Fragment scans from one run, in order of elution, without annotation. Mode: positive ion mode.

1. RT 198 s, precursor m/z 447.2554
Peak m/z;int
447.2556;999
430.2484;72
429.2467;273
412.2368;23
411.2333;58
390.2531;14
389.2496;54
371.2369;15
275.1115;19
232.0827;20
231.0841;185
229.0688;14
217.1071;38
202.1128;13

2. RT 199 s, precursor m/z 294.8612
Peak m/z;int
284.1854;106
245.1490;253
228.1292;72
227.1375;164
216.1227;444
205.1189;47
203.1127;158
202.1081;999
162.0786;82
159.0705;98
145.0483;242
123.1193;262
102.0929;255
99.0476;47

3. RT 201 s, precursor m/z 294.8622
Peak m/z;int
293.1736;93
284.1859;73
245.1501;168
227.1469;73
216.1230;413
203.1098;156
202.1077;999
184.1708;71
169.0947;62
159.0622;101
145.0508;168
143.0938;62
123.1176;419
102.0935;304

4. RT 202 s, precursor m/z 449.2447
Peak m/z;int
447.2556;999
430.2449;55
429.2470;206
411.2364;42
401.2547;39
385.2617;51
322.1487;66
304.1400;44
294.1602;50
231.0855;68
217.1029;43
207.1108;75
120.0826;178
116.0705;41

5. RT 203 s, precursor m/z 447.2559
Peak m/z;int
447.2551;999
430.2511;89
429.2448;338
412.2354;26
411.2261;45
389.2493;41
385.2613;27
373.1783;41
232.0893;45
231.0840;275
217.1060;45
202.1049;21
173.1289;21
120.0828;32

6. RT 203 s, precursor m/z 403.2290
Peak m/z;int
403.2299;999
401.2116;29
386.2228;45
385.2153;155
383.2063;15
345.2271;30
327.2224;13
201.1220;11
188.0577;10
187.0584;62
174.0859;10
173.1295;11
173.0796;22
120.0864;10

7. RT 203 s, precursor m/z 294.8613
Peak m/z;int
293.1265;73
284.1864;59
245.1498;179
228.1292;63
227.1341;61
216.1231;418
203.1092;88
202.1080;999
162.0750;93
159.0659;180
145.0514;251
123.1184;371
115.0391;46
102.0918;263

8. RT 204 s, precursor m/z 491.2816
Peak m/z;int
491.2807;999
474.2749;79
473.2721;402
456.2639;38
455.2591;109
433.2781;50
415.2703;29
399.1959;36
319.1370;32
277.1183;38
276.1147;107
275.1108;854
202.1041;43
185.1011;32

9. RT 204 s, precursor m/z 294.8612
Peak m/z;int
293.1738;173
284.1810;86
245.1468;101
227.1400;98
216.1230;407
203.1113;81
202.1075;999
184.1732;57
180.1061;76
159.0656;114
145.0509;182
123.1184;277
120.0802;57
102.0934;246

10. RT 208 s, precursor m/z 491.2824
Peak m/z;int
491.2815;936
489.2677;49
474.2778;79
473.2699;242
456.2659;52
455.2650;142
399.2010;51
275.1098;999
202.1113;120
201.1233;104
180.0988;44
173.1280;45
157.0931;44
120.0826;48

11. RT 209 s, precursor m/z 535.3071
Peak m/z;int
535.3074;999
533.3023;34
518.3041;62
517.2995;275
500.2898;35
499.2941;39
320.1381;71
319.1356;534
261.1332;33
259.0881;29
234.1147;106
205.0991;47
187.0594;29
130.0699;29

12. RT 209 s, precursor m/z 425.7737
Peak m/z;int
423.1144;97
405.1100;101
367.2599;157
285.1758;181
284.6864;321
245.1499;110
203.1088;183
202.1078;999
184.0902;117
172.0721;95
166.1583;127
162.0756;91
130.0641;93
123.1195;273

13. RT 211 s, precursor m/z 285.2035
Peak m/z;int
285.2042;999
245.1527;27
227.1363;37
217.1029;32
216.1058;622
202.1080;567
184.1335;171
170.1018;29
165.0158;41
146.0549;30
145.0506;302
141.0128;28
123.1191;87
111.1224;22

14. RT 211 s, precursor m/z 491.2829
Peak m/z;int
491.2822;999
474.2738;191
473.2712;532
456.2594;72
455.2587;118
417.2111;58
277.1149;43
276.1125;70
275.1080;816
261.1323;63
216.1284;76
202.1075;76
185.0952;52
180.1024;58

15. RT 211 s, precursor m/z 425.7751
Peak m/z;int
425.7814;127
384.7347;109
367.2561;113
337.1209;90
307.1055;94
297.0358;102
295.1044;105
285.1840;141
245.1449;151
203.1082;106
202.1087;999
184.1296;103
146.0616;110
123.1208;396

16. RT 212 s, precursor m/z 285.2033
Peak m/z;int
285.2021;781
245.1510;60
227.1398;46
216.1061;999
203.1110;94
202.1085;545
184.1353;347
165.0204;53
159.0821;46
145.0510;452
123.1189;208
110.0944;69
102.0942;81
99.0476;51

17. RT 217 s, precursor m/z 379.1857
Peak m/z;int
235.1152;120
234.1127;999
221.1024;112
220.0985;556
202.1069;52
192.0673;34
178.0501;442
166.0510;156
123.1153;43

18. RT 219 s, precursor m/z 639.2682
Peak m/z;int
441.1695;30
440.1652;105
439.1629;545
276.0820;128
275.0807;999
257.0691;269
239.0585;78

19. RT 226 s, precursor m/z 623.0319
Peak m/z;int
623.0327;967
558.0162;328
541.0090;109
540.0056;999
477.9890;385
475.9941;224
457.9830;73
455.9874;209
415.9727;160
413.9767;158
393.9702;224
351.9602;81
331.9551;120
289.9430;68

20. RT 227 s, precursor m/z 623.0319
Peak m/z;int
623.0322;999
558.0178;315
541.0099;109
540.0063;949
477.9889;361
475.9930;232
457.9815;64
455.9874;202
415.9719;136
413.9758;128
393.9693;203
351.9605;81
331.9562;102
289.9433;56

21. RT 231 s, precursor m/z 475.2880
Peak m/z;int
475.2877;999
473.2696;77
458.2816;130
457.2778;577
457.2085;29
417.2858;38
399.2729;34
276.1127;99
275.1100;711
262.1322;39
261.1290;84
217.1029;28
173.1234;23

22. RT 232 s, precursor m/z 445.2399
Peak m/z;int
445.2392;999
429.2188;50
428.2325;33
427.2301;144
265.0611;58
251.0765;28
239.0801;43
232.0873;45
231.0852;496
221.0695;202
207.0564;51
203.0608;70
202.1106;54
151.0316;33

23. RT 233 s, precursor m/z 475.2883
Peak m/z;int
475.2871;999
473.2750;42
458.2773;78
457.2776;356
417.2888;17
399.2683;24
276.1124;48
275.1105;420
262.1356;30
261.1316;179
217.1007;21

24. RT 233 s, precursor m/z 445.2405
Peak m/z;int
445.2402;999
429.2183;56
428.2359;39
427.2233;93
387.2384;41
285.1252;28
261.1047;29
252.0840;26
251.0785;72
231.0854;418
221.0701;54
208.0459;26
207.0541;56
202.1073;61

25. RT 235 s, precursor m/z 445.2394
Peak m/z;int
445.2399;999
428.2361;27
427.2265;110
387.2370;67
371.1743;15
255.1735;11
240.1604;13
232.0864;21
231.0831;347
202.1034;18
123.1169;13

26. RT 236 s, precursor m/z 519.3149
Peak m/z;int
519.3158;999
517.2964;92
502.3095;77
501.3035;374
461.3003;29
419.2424;32
321.1443;35
320.1472;61
319.1362;743
306.1676;44
305.1595;79
247.1289;28
216.1193;28
185.1279;30

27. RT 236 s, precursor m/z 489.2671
Peak m/z;int
489.2674;999
473.2483;36
472.2516;53
471.2550;204
431.2582;42
291.0721;45
276.1128;52
275.1091;706
265.1011;25
247.0918;32
221.0683;32
217.1062;25
165.0187;26
135.0820;24

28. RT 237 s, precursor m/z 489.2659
Peak m/z;int
489.2676;999
472.2616;61
471.2567;253
431.2642;88
413.2430;44
276.1127;100
275.1102;786
267.0669;57
265.1035;41
249.0586;51
213.0638;84
185.0966;52
138.0232;72
107.0897;51

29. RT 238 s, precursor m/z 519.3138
Peak m/z;int
519.3136;999
503.2989;28
502.3062;59
501.3040;368
461.3086;26
443.3005;33
321.1418;17
320.1418;86
319.1367;554
305.1588;86
261.1351;36

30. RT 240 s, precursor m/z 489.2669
Peak m/z;int
489.2667;999
472.2601;83
471.2534;239
431.2615;68
415.1865;37
276.1135;100
275.1101;934
217.1020;29

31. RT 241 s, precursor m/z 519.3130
Peak m/z;int
519.3134;999
502.3054;95
501.3028;374
484.2972;32
483.2915;125
461.3095;61
320.1390;104
319.1363;738
305.1569;33
261.1313;50

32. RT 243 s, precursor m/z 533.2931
Peak m/z;int
533.2933;999
531.2894;24
516.2875;44
515.2861;231
475.2753;29
459.2213;54
433.2219;35
405.0970;16
321.1465;29
320.1400;68
319.1367;510
319.0970;22
299.0812;20
261.1293;35

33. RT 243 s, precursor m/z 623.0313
Peak m/z;int
623.0323;948
558.0171;347
541.0085;109
540.0067;999
477.9889;394
475.9940;249
455.9856;206
415.9716;160
413.9770;145
393.9704;231
331.9541;121
296.0916;100
268.0966;293
213.1239;317

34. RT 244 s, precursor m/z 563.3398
Peak m/z;int
563.3408;999
561.2808;27
546.3340;80
545.3295;252
528.3314;19
527.3166;100
505.3294;23
365.1709;18
364.1666;61
363.1621;350
305.1581;22
281.0681;25
252.0671;15
187.0547;15

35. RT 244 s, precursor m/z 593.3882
Peak m/z;int
593.3878;999
468.3053;28
389.2311;24
382.2048;27
372.0685;27
329.2076;28
299.0743;42
281.0753;29
247.0913;39
239.0464;26
217.1162;34
215.1403;29
185.0985;38
147.1192;42

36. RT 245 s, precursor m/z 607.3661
Peak m/z;int
607.3670;999
591.3625;18
590.3572;79
589.3552;276
572.3537;17
571.3427;75
549.3654;20
531.3524;11
409.1908;12
408.1887;26
407.1885;168

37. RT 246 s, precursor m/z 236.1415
Peak m/z;int
186.9914;56
177.0451;56
169.0792;61
143.1242;111
142.1229;999
138.0491;115
137.0594;77
136.0545;676
124.1113;103
121.1072;63
120.0821;72
119.0922;64
105.0714;73
96.0245;86

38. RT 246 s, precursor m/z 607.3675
Peak m/z;int
607.3672;999
605.3901;9
591.3580;13
590.3573;80
589.3571;303
572.3507;22
571.3451;76
550.3618;24
549.3644;31
531.3530;16
408.1890;30
407.1906;231
235.1107;11
234.1244;11

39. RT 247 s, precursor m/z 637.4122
Peak m/z;int
637.4198;999
622.0225;74
602.0274;234
601.9819;52
582.0220;84
493.0835;54
418.9320;65
375.1880;54
330.0688;56
217.1098;68
203.0584;54
177.1256;61
120.0811;61
113.0642;53

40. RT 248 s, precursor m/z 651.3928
Peak m/z;int
651.3939;999
649.3849;8
635.3902;19
634.3819;63
633.3820;219
616.3759;10
615.3659;47
593.3820;16
575.3696;12
452.2193;17
451.2133;115
393.2148;12
269.0978;14
268.0982;31

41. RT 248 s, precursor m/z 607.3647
Peak m/z;int
607.3682;999
605.3524;117
589.3643;176
566.3073;86
510.2219;66
407.1981;172
375.0579;94
251.1038;69
248.0855;65
228.1389;67
223.0430;76
214.0780;89
173.0946;66
120.0857;108

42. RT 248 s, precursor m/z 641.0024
Peak m/z;int
641.0100;207
638.4131;120
603.0257;215
602.0287;999
582.0096;145
539.9996;146
511.2472;148
499.1560;119
330.0745;127
325.2392;113
268.0922;118
222.0226;159
140.0678;160
133.0906;138

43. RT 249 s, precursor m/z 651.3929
Peak m/z;int
651.3923;999
635.3702;14
634.3903;56
633.3832;215
616.3699;16
615.3709;41
593.3881;27
452.2160;22
451.2122;162
337.2003;14
296.1022;14
289.1367;12
268.0977;52
111.1091;12

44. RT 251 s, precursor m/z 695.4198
Peak m/z;int
695.4171;999
693.3646;16
679.4237;14
678.4163;78
677.4097;100
659.3961;21
652.3288;16
579.2896;12
496.2465;15
495.2379;66
325.1793;14
268.0924;16
136.0797;19
95.0624;13

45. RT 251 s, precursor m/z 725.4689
Peak m/z;int
725.4658;999
697.9827;42
544.2978;42
530.2883;52
459.1850;45
425.0546;60
312.1036;43
298.1799;48
232.0937;71
178.1004;55
173.1352;41
169.0441;43
166.0934;67
116.0738;46

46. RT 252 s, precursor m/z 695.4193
Peak m/z;int
695.4233;999
687.5684;56
677.4268;109
637.4128;92
495.2444;77
441.1892;55
327.2084;74
265.1413;50
231.1170;60
230.0921;87
225.0796;58
133.0898;50
120.0837;56
120.0407;57

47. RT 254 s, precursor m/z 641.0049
Peak m/z;int
622.0450;83
608.2900;87
603.0278;219
602.0281;999
596.4364;75
582.0330;85
475.9852;78
346.0670;414
271.0463;82
239.0911;78
234.1084;74
226.1115;93
167.0041;111
140.0661;77

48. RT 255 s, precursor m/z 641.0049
Peak m/z;int
623.0209;134
603.0363;240
602.0225;999
582.0244;106
541.0166;130
393.1907;102
361.1415;153
346.0674;819
324.0577;100
310.0586;106
186.1065;115
184.0583;119
140.0716;97
101.0622;112

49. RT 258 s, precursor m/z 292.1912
Peak m/z;int
284.1770;72
245.1493;137
227.1410;128
216.1224;304
202.1073;999
177.1362;107
163.1101;87
145.0493;208
144.0679;79
127.0358;67
123.1201;279
115.0477;54
105.0726;59
102.0940;162

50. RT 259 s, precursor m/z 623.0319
Peak m/z;int
623.0323;933
558.0168;343
541.0109;131
540.0057;999
477.9900;382
475.9931;222
455.9863;189
415.9725;141
413.9764;142
393.9706;237
353.9537;58
351.9606;94
331.9533;122
289.9443;72

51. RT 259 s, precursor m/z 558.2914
Peak m/z;int
558.2844;97
556.3602;32
428.2510;48
427.2485;271
426.2489;999
409.2391;66
408.2390;346
408.1870;31
380.2436;47
216.1216;32
198.1254;39
159.0969;36
154.1345;45
151.0116;43

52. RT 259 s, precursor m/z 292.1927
Peak m/z;int
245.1987;95
245.1485;189
228.1235;98
227.1401;132
216.1218;150
202.1107;999
175.0979;78
170.0872;79
159.0688;124
145.0512;328
126.0569;88
123.1206;200
114.0930;76
102.0922;107

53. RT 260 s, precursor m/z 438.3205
Peak m/z;int
438.3210;340
388.2343;161
339.2326;226
338.2323;999
333.1806;96
319.2021;118
299.2025;189
298.2026;813
254.1577;77
236.0647;80
202.1054;162
195.1351;144
187.1484;83
131.0883;82

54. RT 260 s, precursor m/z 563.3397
Peak m/z;int
563.3360;999
561.3178;97
547.3389;70
546.3441;89
546.2987;54
545.3338;327
545.2591;55
505.3312;114
487.2948;103
416.0901;107
411.0960;54
363.1645;709
160.0421;54
102.0586;52

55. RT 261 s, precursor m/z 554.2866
Peak m/z;int
554.2897;75
475.2660;77
293.2157;78
212.1036;123
199.1244;176
198.1227;999
197.1149;148
184.0817;79
183.1830;74
154.1313;285
153.1253;77
121.0827;78
121.0654;174
95.0626;238

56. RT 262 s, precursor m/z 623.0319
Peak m/z;int
623.0325;999
558.0170;325
541.0092;118
540.0057;988
477.9894;352
475.9953;215
457.9831;54
455.9870;197
415.9726;131
413.9771;131
393.9717;219
351.9604;69
331.9524;120
289.9427;58

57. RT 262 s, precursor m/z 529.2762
Peak m/z;int
529.2763;999
527.3410;122
527.2519;84
422.1213;88
405.2208;72
403.2099;579
371.1483;80
369.1920;78
319.2071;87
310.0373;76
271.1265;83
254.0437;196
202.1024;128
197.1300;93

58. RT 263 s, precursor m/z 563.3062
Peak m/z;int
563.3047;999
561.2817;18
546.3337;31
545.3299;43
506.3000;17
505.2946;39
432.2663;16
408.1905;98
407.1897;430
389.1790;18
363.1635;85
349.1836;48
165.0911;16
129.1006;20

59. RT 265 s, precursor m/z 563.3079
Peak m/z;int
561.3209;102
546.3347;310
546.2630;45
545.3286;857
527.3124;65
505.3321;189
505.2959;168
487.3279;56
461.2263;49
407.1838;285
364.1663;307
363.1597;999
345.1418;55
269.0638;70

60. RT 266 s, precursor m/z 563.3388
Peak m/z;int
563.3406;999
561.3431;59
547.3265;59
546.3326;56
545.3274;226
505.3330;61
407.1911;63
364.1566;51
363.1624;316
349.1773;42
305.1491;86
250.0169;47
185.0980;47
159.0869;38

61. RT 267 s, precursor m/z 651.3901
Peak m/z;int
634.4160;129
633.3832;311
593.3514;346
496.2466;193
495.2356;999
451.2127;244
437.2359;251
383.2302;125
336.0701;129
319.1266;163
234.1078;139
212.1402;125
202.1113;126
179.0705;149

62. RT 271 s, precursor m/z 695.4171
Peak m/z;int
695.4212;999
677.4186;128
637.4263;43
599.5160;37
526.2161;34
499.2931;36
495.2385;59
438.1276;35
418.1381;35
351.1212;38
345.1646;49
214.0486;47
202.1112;84
164.0290;40

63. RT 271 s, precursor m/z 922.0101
Peak m/z;int
922.0096;999
644.0145;71
576.0604;70
497.2980;96
433.9545;68
417.1951;73
379.1538;86
372.1519;77
344.1643;85
280.2381;69
201.1272;67
195.0580;79
140.9701;73
102.0449;81

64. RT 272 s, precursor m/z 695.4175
Peak m/z;int
695.4233;999
693.3984;94
677.4078;134
622.0148;112
503.7176;93
497.3336;85
495.2598;97
394.0769;96
320.1334;81
295.1229;72
224.1389;84
220.0953;125
142.0556;77
130.0682;78

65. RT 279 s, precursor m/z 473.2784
Peak m/z;int
473.2725;999
415.2575;141
391.2653;86
371.2307;90
276.1179;165
275.1065;595
225.1679;82
189.0923;100
173.0915;148
165.1343;115
156.0692;81
141.1312;91
121.1013;109
95.0816;85

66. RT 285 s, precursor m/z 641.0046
Peak m/z;int
640.9986;117
603.0269;81
602.0223;999
540.0027;111
466.2612;73
416.1801;74
377.0788;82
325.1946;73
293.0862;101
282.0816;94
218.0313;79
202.1070;168
131.0712;80
125.1014;78

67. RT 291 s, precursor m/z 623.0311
Peak m/z;int
623.0320;885
558.0164;311
541.0081;105
540.0064;999
477.9890;391
475.9938;230
457.9824;65
455.9874;209
415.9715;142
413.9770;166
393.9708;225
351.9615;109
331.9544;122
289.9439;86

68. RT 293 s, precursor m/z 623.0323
Peak m/z;int
623.0323;912
558.0169;353
541.0089;112
540.0073;999
477.9897;391
475.9952;240
457.9861;66
455.9888;187
415.9720;150
413.9769;163
393.9699;239
351.9600;99
331.9534;101
289.9440;83

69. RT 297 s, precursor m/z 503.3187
Peak m/z;int
503.3172;826
501.3125;33
486.3089;159
485.3068;664
445.3174;39
427.3022;63
394.3428;33
321.1383;54
320.1372;121
319.1361;999
311.1581;35
261.1342;49
185.0982;45
142.1054;31

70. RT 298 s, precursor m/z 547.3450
Peak m/z;int
547.3443;999
531.3390;38
530.3418;203
529.3346;761
489.3452;57
471.3283;52
389.1519;40
364.1629;104
363.1621;700
305.1564;61

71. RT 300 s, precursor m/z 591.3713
Peak m/z;int
591.3710;999
575.3685;42
574.3625;133
573.3593;426
533.3624;56
515.3557;27
408.1915;49
407.1898;210
349.1788;32

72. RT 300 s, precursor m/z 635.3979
Peak m/z;int
635.3979;999
633.3820;9
619.4016;15
618.3909;62
617.3871;236
578.3884;8
577.3918;34
559.3787;15
452.2163;14
451.2159;66
393.2118;10

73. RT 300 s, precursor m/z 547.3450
Peak m/z;int
547.3444;999
531.3401;24
530.3387;142
529.3341;564
489.3399;39
471.3267;29
365.1697;19
364.1642;64
363.1621;467
305.1568;69

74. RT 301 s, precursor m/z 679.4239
Peak m/z;int
679.4236;999
677.4004;6
663.4292;14
662.4163;49
661.4122;150
622.4202;5
621.4192;26
603.4087;10
496.2474;10
495.2395;43
437.2410;7
349.1996;7

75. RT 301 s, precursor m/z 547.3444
Peak m/z;int
547.3453;999
531.3403;46
530.3378;175
529.3350;572
490.3427;22
489.3361;50
471.3267;39
365.1726;19
364.1688;87
363.1609;536
305.1591;33

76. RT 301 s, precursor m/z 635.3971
Peak m/z;int
635.3969;999
633.3831;20
619.3898;20
618.3898;83
617.3858;206
578.3945;14
577.3934;36
559.3802;29
452.2157;18
451.2149;92
365.1926;14
349.1945;13
133.0888;15
103.0388;19

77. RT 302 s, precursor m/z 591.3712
Peak m/z;int
591.3708;999
575.3682;33
574.3651;125
573.3604;439
533.3578;34
515.3583;22
408.1919;45
407.1883;240
349.1847;21

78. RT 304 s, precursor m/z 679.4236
Peak m/z;int
679.4228;999
677.4157;5
663.4191;15
662.4133;45
661.4118;158
622.4191;6
621.4157;23
603.4066;6
496.2491;7
495.2411;37
103.0418;5

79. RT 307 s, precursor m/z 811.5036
Peak m/z;int
811.5015;999
794.4938;22
793.4973;48
753.4935;8
627.3235;10
606.3312;9
403.2466;9
356.1560;9
334.2142;7
333.2030;16
331.1271;12
225.1100;10
207.9971;11
191.0945;7

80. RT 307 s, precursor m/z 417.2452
Peak m/z;int
417.2432;999
325.1635;181
317.1703;225
291.1995;177
265.1602;200
259.0264;312
187.1456;219
186.1014;196
150.0781;181
145.0494;251
143.0876;213
135.0940;236
133.0878;489
103.0375;318

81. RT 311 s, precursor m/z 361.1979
Peak m/z;int
361.1964;999
345.1411;96
337.1427;75
329.1672;93
321.1008;65
302.1839;77
265.0827;90
249.1118;95
208.1099;80
202.1105;179
191.1433;73
161.1023;76
135.0790;65
95.0925;75

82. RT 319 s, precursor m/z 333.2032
Peak m/z;int
333.2013;999
304.1923;40
284.1843;45
228.1455;36
224.0642;37
202.1043;101
197.1189;46
189.0743;37
176.1427;48
110.0753;35
108.0946;37
105.0713;36
102.0892;78
99.0442;46

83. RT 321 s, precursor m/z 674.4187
Peak m/z;int
350.2010;65
349.1973;365
262.1127;143
261.1095;999
245.0829;36

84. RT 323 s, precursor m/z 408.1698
Peak m/z;int
316.1144;50
315.1113;290
313.0975;46
297.1022;79
287.0807;177
269.0701;69
259.0479;427
241.0391;58
217.0843;116
195.1026;51
167.0720;94
150.0638;59
149.0614;999
121.0303;252

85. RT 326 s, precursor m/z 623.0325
Peak m/z;int
623.0332;944
558.0170;287
541.0098;96
540.0061;999
477.9889;373
475.9942;212
457.9831;72
455.9855;191
415.9736;120
413.9765;145
393.9714;215
351.9611;79
331.9542;110
289.9432;70

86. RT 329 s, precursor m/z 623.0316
Peak m/z;int
623.0317;971
558.0173;327
541.0063;130
540.0063;999
477.9892;381
475.9917;203
455.9868;204
415.9727;126
413.9774;148
393.9705;218
351.9598;99
331.9535;99
289.9423;59
283.0193;119

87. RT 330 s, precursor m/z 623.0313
Peak m/z;int
623.0326;999
558.0186;327
541.0094;122
540.0059;979
477.9894;426
475.9925;231
455.9867;206
415.9726;137
413.9766;152
395.9675;63
393.9701;201
351.9605;71
331.9535;110
318.2998;103

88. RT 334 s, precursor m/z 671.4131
Peak m/z;int
364.2176;178
363.2128;999
335.2183;104
333.1989;32
332.1926;191
331.1864;826
313.1758;129

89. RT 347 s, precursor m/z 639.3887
Peak m/z;int
347.1784;31
337.2732;32
334.2071;64
333.2041;333
332.3124;39
332.1936;227
331.1882;999
331.1349;34
329.1728;66
293.2582;30
230.0978;34

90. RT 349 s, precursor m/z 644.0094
Peak m/z;int
644.0146;107
483.2367;75
367.1768;77
335.2155;514
334.2062;141
333.3223;70
333.2041;999
332.3155;77
331.1967;108
204.0866;122
203.0808;748
202.1117;76
192.0751;87
157.0737;80

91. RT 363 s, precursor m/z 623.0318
Peak m/z;int
623.0321;999
558.0173;338
541.0083;121
540.0072;952
477.9890;371
475.9940;179
457.9825;54
455.9882;168
415.9726;122
413.9770;136
393.9721;220
351.9612;61
331.9541;94
289.9474;54

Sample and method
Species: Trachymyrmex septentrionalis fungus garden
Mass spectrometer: maXis
Material: fungus garden
Extract: dichloromethane:methanol 2:1
Method: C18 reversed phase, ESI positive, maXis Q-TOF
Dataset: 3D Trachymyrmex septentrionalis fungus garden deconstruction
